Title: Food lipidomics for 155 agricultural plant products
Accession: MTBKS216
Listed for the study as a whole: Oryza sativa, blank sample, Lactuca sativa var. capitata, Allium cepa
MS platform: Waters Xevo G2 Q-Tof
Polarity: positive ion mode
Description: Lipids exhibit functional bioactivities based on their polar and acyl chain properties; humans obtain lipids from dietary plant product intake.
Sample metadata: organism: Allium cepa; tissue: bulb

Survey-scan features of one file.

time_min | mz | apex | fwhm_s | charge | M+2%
11.41 | 690.491 | 3.8e2 | 3 | - | -
11.41 | 1284.001 | 3.7e2 | 1 | - | -
11.41 | 241.198 | 3.1e2 | 2 | - | -
11.42 | 693.422 | 3.9e2 | 2 | - | -
11.42 | 118.085 | 3.3e2 | 4 | - | -
11.42 | 338.340 | 3.0e2 | 3 | - | -
11.42 | 689.494 | 3.0e2 | 4 | - | -
11.42 | 710.479 | 6.7e2 | 2 | 1 | -
11.42 | 171.151 | 3.6e2 | 2 | - | -
11.43 | 190.955 | 8.8e2 | 2 | - | -
11.43 | 1195.107 | 4.5e2 | 3 | - | -
11.44 | 171.134 | 3.4e2 | 2 | - | -
11.44 | 691.493 | 2.8e2 | 3 | - | -
11.45 | 170.124 | 5.9e2 | 3 | - | -
11.45 | 153.132 | 3.3e2 | 2 | - | -
11.45 | 710.473 | 4.3e2 | 5 | - | -
11.45 | 149.027 | 6.6e2 | 2 | - | -
11.46 | 714.508 | 4.5e2 | 3 | - | -
11.47 | 871.554 | 3.8e2 | 2 | - | -
11.47 | 1195.146 | 3.7e2 | 2 | - | -
11.48 | 129.103 | 6.4e2 | 2 | - | -
11.48 | 695.460 | 4.3e2 | 6 | - | -
11.48 | 129.100 | 5.4e2 | 2 | - | -
11.48 | 241.202 | 4.4e2 | 2 | - | -
11.48 | 689.511 | 4.1e2 | 2 | - | -
11.49 | 167.036 | 4.6e2 | 1 | - | -
11.49 | 169.134 | 2.8e2 | 2 | - | -
11.50 | 688.493 | 8.8e2 | 3 | - | -
11.50 | 689.483 | 4.2e2 | 1 | - | -
11.50 | 693.449 | 4.1e2 | 3 | 1 | -
11.50 | 721.466 | 3.2e2 | 2 | - | -
11.50 | 207.165 | 2.8e2 | 3 | - | -
11.50 | 392.278 | 7.0e2 | 2 | - | -
11.50 | 130.050 | 3.3e2 | 4 | - | -
11.51 | 188.959 | 9.4e2 | 8 | - | -
11.51 | 712.478 | 3.7e2 | 2 | - | -
11.51 | 199.170 | 3.8e2 | 2 | - | -
11.51 | 111.091 | 3.7e2 | 2 | - | -
11.52 | 171.144 | 5.4e2 | 2 | - | -
11.53 | 125.107 | 2.8e2 | 3 | - | -
11.53 | 129.104 | 4.0e2 | 4 | - | -
11.54 | 338.341 | 3.1e2 | 1 | - | -
11.54 | 712.502 | 3.2e2 | 5 | - | -
11.54 | 392.292 | 3.0e2 | 3 | - | -
11.54 | 573.482 | 2.9e2 | 4 | - | -
11.55 | 170.129 | 9.3e2 | 2 | - | -
11.55 | 167.032 | 3.3e2 | 4 | - | -
11.55 | 693.457 | 5.6e2 | 2 | - | -
11.57 | 241.202 | 3.7e2 | 3 | - | -
11.57 | 710.484 | 3.5e2 | 3 | - | -
11.58 | 688.503 | 7.9e2 | 1 | - | -
11.58 | 111.089 | 3.5e2 | 2 | - | -
11.58 | 171.149 | 5.5e2 | 4 | - | -
11.58 | 338.345 | 5.5e2 | 4 | - | -
11.59 | 118.085 | 3.1e2 | 3 | - | -
11.59 | 715.434 | 3.4e2 | 2 | - | -
11.60 | 167.035 | 3.8e2 | 4 | - | -
11.60 | 241.207 | 3.1e2 | 5 | - | -
11.61 | 688.487 | 8.3e2 | 6 | - | -
11.61 | 198.158 | 4.1e2 | 5 | - | -
11.62 | 712.485 | 3.5e2 | 3 | - | -
11.62 | 279.155 | 3.3e2 | 3 | - | -
11.62 | 171.131 | 3.1e2 | 2 | - | -
11.63 | 392.286 | 6.9e2 | 3 | - | -
11.64 | 241.199 | 4.8e2 | 4 | - | -
11.64 | 129.104 | 5.1e2 | 1 | - | -
11.64 | 338.340 | 3.9e2 | 2 | - | -
11.65 | 392.290 | 6.3e2 | 3 | - | -
11.65 | 671.457 | 3.1e2 | 6 | - | -
11.66 | 1045.042 | 7.9e2 | 2 | - | -
11.67 | 689.492 | 5.7e2 | 4 | - | -
11.67 | 279.164 | 3.2e2 | 2 | - | -
11.68 | 1046.027 | 4.6e2 | 3 | - | -
11.68 | 241.204 | 3.9e2 | 3 | - | -
11.68 | 279.159 | 4.0e2 | 3 | - | -
11.68 | 111.093 | 2.9e2 | 4 | - | -
11.69 | 693.447 | 5.7e2 | 4 | 1 | -
11.69 | 171.150 | 4.6e2 | 6 | - | -
11.70 | 1045.018 | 6.2e2 | 2 | - | -
11.70 | 688.495 | 8.8e2 | 4 | - | -
11.70 | 690.502 | 3.8e2 | 4 | - | -
11.71 | 338.337 | 4.0e2 | 2 | - | -
11.71 | 169.135 | 3.3e2 | 2 | - | -
11.71 | 207.161 | 3.4e2 | 5 | - | -
11.71 | 1086.076 | 2.8e2 | 2 | - | -
11.72 | 167.033 | 4.2e2 | 3 | - | -
11.72 | 1046.042 | 6.0e2 | 4 | - | -
11.72 | 199.171 | 5.3e2 | 2 | - | -
11.73 | 169.130 | 5.3e2 | 3 | - | -
11.73 | 167.041 | 6.7e2 | 1 | - | -
11.73 | 392.283 | 4.2e2 | 3 | - | -
11.73 | 692.518 | 3.1e2 | 1 | - | -
11.73 | 695.457 | 3.0e2 | 2 | - | -
11.73 | 1047.043 | 2.9e2 | 6 | - | -
11.74 | 171.146 | 3.2e2 | 2 | - | -
11.74 | 893.529 | 2.8e2 | 1 | - | -
11.75 | 872.576 | 3.2e2 | 1 | - | -
11.76 | 171.151 | 4.7e2 | 5 | - | -
11.76 | 167.036 | 4.1e2 | 3 | - | -
11.77 | 710.478 | 4.6e2 | 5 | - | -
11.77 | 716.499 | 3.1e2 | 2 | - | -
11.77 | 207.155 | 3.1e2 | 3 | - | -
11.77 | 690.512 | 3.3e2 | 2 | - | -
11.78 | 279.160 | 4.9e2 | 3 | - | -
11.79 | 1046.017 | 6.8e2 | 2 | - | -
11.79 | 693.439 | 3.8e2 | 3 | - | -
11.79 | 716.518 | 2.8e2 | 2 | - | -
11.79 | 1045.015 | 4.9e2 | 4 | - | -
11.79 | 694.444 | 4.5e2 | 2 | - | -
11.81 | 167.030 | 3.8e2 | 3 | - | -
11.81 | 130.050 | 3.2e2 | 2 | - | -
11.81 | 188.198 | 3.0e2 | 3 | - | -
11.81 | 392.289 | 3.9e2 | 3 | - | -
11.81 | 125.105 | 3.2e2 | 3 | - | -
11.83 | 410.398 | 3.0e2 | 1 | - | -
11.83 | 689.505 | 2.7e2 | 5 | - | -
11.84 | 693.450 | 4.0e2 | 2 | - | -
11.84 | 710.483 | 3.4e2 | 3 | - | -
11.84 | 241.205 | 5.0e2 | 4 | - | -
11.84 | 573.493 | 2.8e2 | 2 | - | -
11.85 | 188.955 | 8.5e2 | 2 | - | -
11.85 | 693.436 | 5.2e2 | 2 | - | -
11.85 | 689.497 | 4.1e2 | 2 | - | -
11.85 | 156.112 | 3.2e2 | 1 | - | -
11.86 | 129.099 | 5.4e2 | 2 | - | -
11.87 | 198.163 | 4.2e2 | 1 | - | -
11.87 | 573.483 | 3.5e2 | 4 | - | -
11.87 | 671.450 | 4.9e2 | 2 | - | -
11.88 | 111.092 | 2.8e2 | 3 | - | -
11.88 | 190.960 | 7.6e2 | 2 | - | -
11.88 | 712.492 | 4.1e2 | 5 | - | -
11.88 | 157.088 | 3.6e2 | 1 | - | -
11.89 | 1046.046 | 4.9e2 | 1 | - | -
11.89 | 158.157 | 2.8e2 | 2 | - | -
11.89 | 689.482 | 3.3e2 | 3 | - | -
11.90 | 169.135 | 4.4e2 | 5 | - | -
11.90 | 279.157 | 4.2e2 | 1 | - | -
11.90 | 713.486 | 4.1e2 | 2 | - | -
11.90 | 209.083 | 3.3e2 | 2 | - | -
11.90 | 392.289 | 5.2e2 | 4 | - | -
11.90 | 693.444 | 3.5e2 | 2 | - | -
11.90 | 338.336 | 3.1e2 | 5 | - | -
11.90 | 710.486 | 3.6e2 | 2 | - | -
11.91 | 696.461 | 3.4e2 | 2 | - | -
11.92 | 409.385 | 4.6e2 | 2 | - | -
11.92 | 118.086 | 3.8e2 | 4 | - | -
11.93 | 190.956 | 7.4e2 | 4 | - | -
11.93 | 714.498 | 3.3e2 | 4 | - | -
11.93 | 711.463 | 3.4e2 | 2 | - | -
11.94 | 710.471 | 4.9e2 | 2 | - | -
11.94 | 167.037 | 3.8e2 | 2 | - | -
11.94 | 241.195 | 2.8e2 | 2 | - | -
11.95 | 125.107 | 4.6e2 | 2 | - | -
11.95 | 392.285 | 5.5e2 | 3 | - | -
11.96 | 149.023 | 8.1e2 | 4 | - | -
11.96 | 427.369 | 3.1e2 | 2 | - | -
11.96 | 716.528 | 4.3e2 | 2 | - | -
11.96 | 689.488 | 3.6e2 | 2 | - | -
11.97 | 198.163 | 3.0e2 | 3 | - | -
11.97 | 171.148 | 6.7e2 | 1 | - | -
11.98 | 693.444 | 4.2e2 | 4 | - | -
11.98 | 710.482 | 3.6e2 | 2 | - | -
11.99 | 691.515 | 3.4e2 | 2 | - | -
11.99 | 713.482 | 2.8e2 | 1 | - | -
11.99 | 188.959 | 8.6e2 | 6 | - | -
11.99 | 409.382 | 7.4e2 | 4 | - | -
11.99 | 1350.035 | 4.0e2 | 3 | - | -
11.99 | 209.080 | 3.4e2 | 1 | - | -
12.00 | 712.482 | 7.5e2 | 2 | - | -
12.00 | 167.039 | 3.3e2 | 4 | - | -
12.03 | 427.370 | 5.9e2 | 2 | - | -
12.03 | 169.136 | 3.0e2 | 3 | - | -
12.03 | 710.472 | 3.5e2 | 3 | - | -
12.03 | 171.153 | 2.9e2 | 2 | - | -
12.03 | 279.160 | 5.2e2 | 4 | - | -
12.04 | 118.085 | 3.3e2 | 4 | - | -
12.04 | 170.126 | 7.5e2 | 2 | - | -
12.04 | 207.164 | 3.9e2 | 2 | - | -
12.05 | 688.492 | 8.4e2 | 3 | - | -
12.05 | 1261.168 | 7.0e2 | 4 | - | -
12.06 | 171.148 | 6.6e2 | 4 | - | -
12.06 | 241.198 | 2.9e2 | 4 | - | -
12.06 | 872.584 | 2.8e2 | 3 | - | -
12.06 | 338.342 | 4.0e2 | 3 | - | -
12.06 | 125.107 | 3.8e2 | 2 | - | -
12.06 | 111.092 | 3.2e2 | 5 | - | -
12.06 | 427.376 | 2.8e2 | 2 | - | -
12.06 | 198.162 | 4.3e2 | 3 | - | -
12.06 | 1352.060 | 3.3e2 | 3 | - | -
12.07 | 129.103 | 5.5e2 | 1 | - | -
12.07 | 691.503 | 3.8e2 | 1 | - | -
12.07 | 167.034 | 3.8e2 | 3 | - | -
12.07 | 241.209 | 2.8e2 | 2 | - | -
12.07 | 710.467 | 3.1e2 | 2 | - | -
12.08 | 1261.181 | 6.1e2 | 4 | - | -
12.08 | 1261.131 | 3.9e2 | 3 | - | -
12.08 | 188.956 | 7.5e2 | 2 | - | -
12.09 | 129.102 | 2.8e2 | 3 | - | -
12.09 | 1262.183 | 7.8e2 | 6 | 1 | -
12.10 | 689.492 | 3.8e2 | 3 | - | -
